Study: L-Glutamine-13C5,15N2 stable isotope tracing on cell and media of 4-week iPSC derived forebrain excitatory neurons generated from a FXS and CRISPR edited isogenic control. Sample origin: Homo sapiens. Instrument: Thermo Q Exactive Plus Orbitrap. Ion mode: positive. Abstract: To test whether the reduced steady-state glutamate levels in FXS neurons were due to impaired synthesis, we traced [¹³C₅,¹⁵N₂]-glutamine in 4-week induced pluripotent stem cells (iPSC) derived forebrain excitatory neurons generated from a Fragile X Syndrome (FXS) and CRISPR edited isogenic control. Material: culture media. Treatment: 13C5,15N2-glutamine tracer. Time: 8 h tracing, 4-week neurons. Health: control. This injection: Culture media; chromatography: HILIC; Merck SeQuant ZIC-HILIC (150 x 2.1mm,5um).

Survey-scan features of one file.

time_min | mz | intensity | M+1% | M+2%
9.80 | 226.180 | 4.5e4 | - | -
9.83 | 627.950 | 3.4e5 | 27 | -
9.83 | 423.033 | 2.2e5 | - | -
9.83 | 409.017 | 1.5e5 | - | -
9.83 | 588.095 | 1.1e5 | - | -
9.83 | 348.070 | 1.1e5 | - | -
9.83 | 525.030 | 6.9e4 | - | -
9.83 | 94.046 | 6.8e4 | - | -
9.83 | 132.056 | 6.0e4 | - | -
9.83 | 184.082 | 6.0e4 | - | -
9.83 | 482.198 | 5.2e4 | - | -
9.83 | 141.051 | 4.4e4 | - | -
9.85 | 405.010 | 8.3e5 | - | -
9.85 | 584.089 | 3.5e5 | - | -
9.85 | 422.036 | 3.3e5 | - | -
9.85 | 337.172 | 2.7e5 | - | -
9.85 | 585.087 | 2.6e5 | 52 | 19
9.85 | 357.170 | 1.4e5 | - | -
9.85 | 546.999 | 1.1e5 | - | -
9.85 | 589.044 | 9.5e4 | 53 | -
9.85 | 298.115 | 8.1e4 | - | -
9.85 | 410.013 | 7.9e4 | - | -
9.85 | 257.153 | 6.8e4 | - | -
9.85 | 426.043 | 6.7e4 | - | -
9.85 | 424.031 | 6.7e4 | - | -
9.85 | 747.907 | 5.9e4 | - | -
9.85 | 168.077 | 5.2e4 | - | -
9.87 | 139.098 | 2.1e5 | - | -
9.87 | 553.061 | 1.6e5 | - | -
9.87 | 407.003 | 1.4e5 | - | -
9.87 | 366.097 | 1.2e5 | - | -
9.87 | 146.118 | 8.2e4 | - | -
9.87 | 223.169 | 5.9e4 | - | -
9.87 | 551.953 | 5.8e4 | - | -
9.87 | 295.205 | 4.2e4 | - | -
9.87 | 127.123 | 3.9e4 | - | -
9.90 | 140.038 | 1.2e5 | - | -
9.90 | 176.038 | 8.2e4 | - | -
9.90 | 87.056 | 6.5e4 | - | -
9.90 | 134.071 | 5.2e4 | - | -
9.92 | 529.987 | 2.6e5 | - | -
9.92 | 191.066 | 8.2e4 | - | -
9.92 | 91.095 | 8.1e4 | - | -
9.92 | 314.269 | 5.8e4 | - | -
9.92 | 182.093 | 5.4e4 | - | -
9.92 | 185.184 | 5.0e4 | - | -
9.92 | 200.128 | 3.6e4 | - | -
9.95 | 291.130 | 5.7e5 | 23 | 20
9.95 | 319.114 | 2.1e5 | - | -
9.95 | 163.098 | 1.6e5 | - | -
9.95 | 364.065 | 8.6e4 | - | -
9.95 | 429.279 | 7.4e4 | - | -
9.95 | 295.661 | 6.7e4 | - | -
9.95 | 198.128 | 5.7e4 | - | -
9.95 | 164.008 | 5.6e4 | - | -
9.95 | 398.265 | 4.5e4 | - | -
9.97 | 364.171 | 1.6e5 | - | -
9.97 | 309.166 | 1.1e5 | - | -
9.97 | 266.110 | 9.3e4 | - | -
9.97 | 281.099 | 6.4e4 | - | -
9.97 | 294.140 | 6.3e4 | - | -
9.97 | 309.227 | 5.5e4 | - | -
10.00 | 74.061 | 8.0e5 | - | -
10.00 | 205.155 | 4.8e5 | 15 | -
10.00 | 295.143 | 9.2e4 | - | -
10.00 | 145.051 | 6.6e4 | - | -
10.00 | 164.082 | 6.1e4 | - | -
10.00 | 188.129 | 5.8e4 | - | -
10.02 | 137.059 | 3.5e5 | - | -
10.02 | 261.037 | 1.8e5 | - | -
10.02 | 181.097 | 7.4e4 | - | -
10.02 | 128.144 | 6.0e4 | - | -
10.02 | 383.217 | 5.7e4 | - | -
10.02 | 201.160 | 5.4e4 | - | -
10.02 | 120.056 | 4.7e4 | - | -
10.04 | 137.065 | 3.8e5 | - | -
10.04 | 209.165 | 9.4e4 | - | -
10.04 | 358.876 | 5.1e4 | - | -
10.04 | 160.181 | 4.6e4 | - | -
10.07 | 283.019 | 2.1e5 | - | -
10.07 | 127.039 | 1.7e5 | - | -
10.07 | 225.016 | 1.2e5 | - | -
10.07 | 101.060 | 8.6e4 | - | -
10.07 | 212.106 | 6.3e4 | - | -
10.07 | 168.102 | 5.3e4 | - | -
10.09 | 414.162 | 1.3e5 | - | -
10.09 | 88.040 | 9.1e4 | - | -
10.09 | 140.071 | 7.3e4 | - | -
10.09 | 278.063 | 6.4e4 | - | -
10.09 | 207.005 | 6.2e4 | - | -
10.09 | 354.162 | 5.3e4 | - | -
10.09 | 254.175 | 4.6e4 | - | -
10.12 | 144.982 | 8.7e5 | - | -
10.12 | 213.123 | 8.8e4 | - | -
10.12 | 404.203 | 8.3e4 | - | -
10.12 | 393.709 | 7.0e4 | - | -
10.12 | 176.092 | 6.9e4 | - | -
10.12 | 149.107 | 5.2e4 | - | -
10.12 | 215.158 | 4.8e4 | - | -
10.12 | 182.118 | 4.8e4 | - | -
10.14 | 427.095 | 8.6e5 | 21 | 9
10.14 | 431.102 | 2.2e5 | - | -
10.14 | 449.077 | 1.6e5 | - | -
10.14 | 433.109 | 1.2e5 | - | -
10.14 | 356.169 | 1.0e5 | - | -
10.14 | 744.083 | 1.0e5 | - | -
10.14 | 309.105 | 7.1e4 | - | -
10.14 | 228.123 | 5.2e4 | - | -
10.14 | 311.269 | 5.0e4 | - | -
10.14 | 209.139 | 4.4e4 | - | -
10.14 | 222.104 | 4.0e4 | - | -
10.16 | 131.118 | 8.7e5 | - | -
10.16 | 308.108 | 2.0e5 | - | -
10.16 | 432.113 | 1.9e5 | - | -
10.16 | 149.057 | 1.5e5 | - | -
10.16 | 430.106 | 1.4e5 | - | -
10.16 | 366.151 | 8.5e4 | - | -
10.16 | 136.039 | 7.4e4 | - | -
10.16 | 119.090 | 5.8e4 | - | -
10.16 | 392.166 | 5.7e4 | - | -
10.16 | 405.173 | 5.3e4 | - | -
10.16 | 115.051 | 4.7e4 | - | -
10.16 | 76.274 | 4.7e4 | - | -
10.16 | 279.101 | 4.5e4 | - | -
10.19 | 287.087 | 6.7e5 | 13 | -
10.19 | 631.171 | 5.9e5 | 29 | -
10.19 | 263.087 | 3.4e5 | - | -
10.19 | 310.115 | 3.3e5 | - | -
10.19 | 158.045 | 3.3e5 | - | -
10.19 | 355.173 | 2.9e5 | - | -
10.19 | 428.276 | 2.3e5 | - | -
10.19 | 241.082 | 2.1e5 | - | -
10.19 | 153.077 | 1.9e5 | - | -
10.19 | 269.077 | 1.8e5 | - | -
10.19 | 353.166 | 1.7e5 | - | -
10.19 | 311.111 | 1.3e5 | - | -
10.19 | 447.039 | 1.2e5 | - | -
10.19 | 88.040 | 1.2e5 | - | -
10.19 | 408.161 | 1.1e5 | - | -
10.19 | 151.071 | 1.0e5 | - | -
10.19 | 245.077 | 9.1e4 | - | -
10.19 | 195.077 | 6.5e4 | - | -
10.19 | 363.151 | 6.0e4 | - | -
10.19 | 378.187 | 6.0e4 | - | -
10.19 | 164.107 | 5.3e4 | - | -
10.21 | 343.054 | 6.9e5 | 14 | -
10.21 | 134.118 | 1.7e5 | - | -
10.21 | 171.077 | 1.5e5 | - | -
10.21 | 349.062 | 1.1e5 | - | -
10.21 | 277.103 | 9.5e4 | - | -
10.21 | 285.050 | 6.4e4 | - | -
10.21 | 154.074 | 5.7e4 | - | -
10.21 | 290.269 | 5.6e4 | - | -
10.21 | 105.074 | 5.2e4 | - | -
10.21 | 159.100 | 5.2e4 | - | -
10.21 | 453.084 | 4.0e4 | - | -
10.24 | 243.074 | 8.1e4 | - | -
10.24 | 708.511 | 8.1e4 | - | -
10.24 | 391.182 | 5.8e4 | - | -
10.24 | 121.076 | 5.8e4 | - | -
10.24 | 250.093 | 5.7e4 | - | -
10.24 | 228.171 | 5.4e4 | - | -
10.24 | 398.232 | 4.2e4 | - | -
10.24 | 167.093 | 3.7e4 | - | -
10.26 | 237.164 | 4.3e4 | - | -
10.26 | 135.117 | 4.3e4 | - | -
10.29 | 134.045 | 1.5e5 | - | -
10.29 | 380.858 | 1.2e5 | - | -
10.29 | 262.139 | 6.6e4 | - | -
10.29 | 383.217 | 6.3e4 | - | -
10.29 | 379.916 | 5.8e4 | - | -
10.29 | 106.052 | 5.3e4 | - | -
10.29 | 122.060 | 4.9e4 | - | -
10.31 | 262.907 | 1.7e5 | - | -
10.31 | 300.892 | 1.0e5 | - | -
10.31 | 215.094 | 4.5e4 | - | -
10.31 | 281.939 | 4.0e4 | - | -
10.33 | 336.140 | 4.0e5 | 15 | -
10.33 | 291.082 | 3.1e5 | - | -
10.33 | 313.064 | 9.4e4 | - | -
10.33 | 290.146 | 8.7e4 | - | -
10.33 | 322.874 | 4.6e4 | - | -
10.33 | 209.060 | 4.6e4 | - | -
10.33 | 133.097 | 4.5e4 | - | -
10.33 | 164.008 | 4.1e4 | - | -
10.36 | 142.948 | 3.4e5 | - | -
10.36 | 214.960 | 1.7e5 | - | -
10.36 | 183.113 | 6.1e4 | - | -
10.36 | 358.233 | 5.1e4 | - | -
10.36 | 205.118 | 5.1e4 | - | -
10.36 | 254.175 | 3.9e4 | - | -
10.36 | 382.865 | 3.5e4 | - | -
10.38 | 144.982 | 8.1e5 | - | -
10.38 | 175.144 | 2.0e5 | - | -
10.38 | 183.975 | 1.2e5 | - | -
10.38 | 746.099 | 9.0e4 | - | -
10.38 | 278.910 | 5.8e4 | - | -
10.38 | 189.123 | 4.8e4 | - | -
10.41 | 484.277 | 1.6e5 | 24 | -
10.41 | 167.118 | 8.5e4 | - | -
